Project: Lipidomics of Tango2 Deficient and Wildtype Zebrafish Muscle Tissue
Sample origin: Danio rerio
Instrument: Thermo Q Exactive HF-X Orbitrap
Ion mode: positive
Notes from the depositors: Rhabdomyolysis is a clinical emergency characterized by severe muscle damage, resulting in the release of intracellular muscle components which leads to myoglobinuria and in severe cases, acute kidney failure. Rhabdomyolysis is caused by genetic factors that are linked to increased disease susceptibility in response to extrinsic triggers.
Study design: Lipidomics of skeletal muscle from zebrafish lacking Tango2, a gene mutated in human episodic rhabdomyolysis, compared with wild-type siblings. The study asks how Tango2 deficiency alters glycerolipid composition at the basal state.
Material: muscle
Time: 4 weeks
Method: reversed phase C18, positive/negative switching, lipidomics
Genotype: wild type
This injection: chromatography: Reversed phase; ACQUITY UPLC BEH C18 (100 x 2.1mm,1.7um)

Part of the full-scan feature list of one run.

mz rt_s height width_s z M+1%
786.505 588 1.6e7 7 1 56
824.618 588 1.5e7 5 1 61
1424.070 588 1.4e7 5 1 82
1570.077 588 1.2e7 6 1 79
702.544 588 1.0e7 7 - -
1508.076 588 8.9e6 5 1 75
1518.047 588 5.0e6 6 - -
748.587 588 5.0e6 12 - -
282.279 588 5.0e6 10 - -
1504.034 588 5.0e6 6 1 123
1351.376 588 4.3e6 14 - -
313.274 588 3.6e6 7 - -
1580.067 590 5.2e7 7 1 89
690.544 590 4.6e7 9 1 41
800.580 590 4.0e7 11 1 49
1470.055 590 3.5e7 6 1 89
1498.121 590 2.8e7 11 1 102
354.279 590 1.1e7 9 1 32
911.564 590 1.0e7 7 1 57
1561.111 590 1.0e7 6 - -
928.590 590 8.2e6 6 1 51
1675.080 590 6.9e6 5 - -
493.481 590 4.9e6 5 - -
445.368 590 3.4e6 9 - -
1526.120 591 6.0e7 7 1 96
1496.070 591 5.3e7 7 1 89
492.478 591 9.2e6 7 - -
1505.130 591 7.6e6 6 - -
1684.186 591 5.5e6 6 - -
1502.118 592 5.1e7 10 1 87
1572.103 592 5.0e7 7 1 108
1546.085 592 4.4e7 6 1 75
1522.088 592 4.1e7 7 - -
1584.097 592 2.6e7 7 1 105
1598.120 592 2.5e7 6 1 82
1409.105 592 1.5e7 5 1 93
1608.165 592 1.2e7 12 - -
607.509 592 9.4e6 11 1 51
1422.094 592 5.9e6 5 1 110
236.237 592 3.9e6 11 - -
1575.155 593 2.2e7 15 - -
1610.117 593 2.0e7 5 1 96
1473.135 593 1.5e7 5 - -
1601.169 593 1.2e7 9 - -
1624.135 593 6.9e6 7 - -
841.559 593 5.7e6 7 - -
888.611 595 3.9e7 7 1 57
1654.181 595 2.4e7 7 1 80
1494.125 595 1.4e7 11 - -
1469.127 595 6.8e6 5 - -
844.618 595 6.4e6 6 - -
1647.175 595 6.1e6 16 1 61
520.510 595 4.0e6 6 - -
1406.145 596 6.3e7 6 1 95
848.614 596 3.0e7 11 1 44
1537.161 596 2.3e7 7 - -
685.565 596 2.1e7 9 1 52
1535.155 596 6.7e6 5 - -
1447.134 596 6.5e6 6 - -
701.550 596 5.9e6 20 - -
264.269 596 5.0e6 5 - -
334.127 596 4.0e6 20 - -
1419.132 596 3.1e6 5 - -
752.523 597 5.3e7 6 1 49
748.528 597 4.8e7 11 1 49
675.535 597 3.9e7 6 1 47
611.504 597 2.9e7 6 1 42
842.568 597 2.7e7 7 1 49
1441.216 597 2.7e7 5 1 83
1470.200 597 2.4e7 5 1 94
1474.131 597 2.3e7 9 1 91
769.592 597 2.0e7 9 - -
1509.140 597 2.0e7 7 1 74
737.641 597 1.9e7 6 - -
698.556 597 1.9e7 7 1 54
826.552 597 1.8e7 5 1 53
864.610 597 1.5e7 7 1 54
1558.234 597 1.4e7 5 - -
1448.114 597 1.3e7 7 1 75
1634.179 597 1.2e7 7 1 98
1661.194 597 1.0e7 5 - -
1495.149 597 1.0e7 5 - -
678.545 597 8.8e6 6 - -
581.494 597 7.2e6 5 - -
587.504 597 6.4e6 5 - -
1480.076 597 6.0e6 7 1 102
1459.122 597 5.6e6 5 1 81
359.258 597 5.2e6 6 - -
965.865 597 5.0e6 10 - -
1723.469 597 3.0e6 15 - -
983.876 598 3.4e7 12 1 67
1584.164 598 3.4e7 5 1 104
1496.214 598 3.2e7 6 1 97
1488.166 598 1.9e7 5 - -
1672.193 598 1.7e7 6 1 109
963.906 598 1.3e7 14 - -
656.527 598 6.9e6 5 - -
665.599 598 6.4e6 26 1 62
1658.181 598 6.2e6 15 1 104
1622.174 598 6.2e6 6 - -
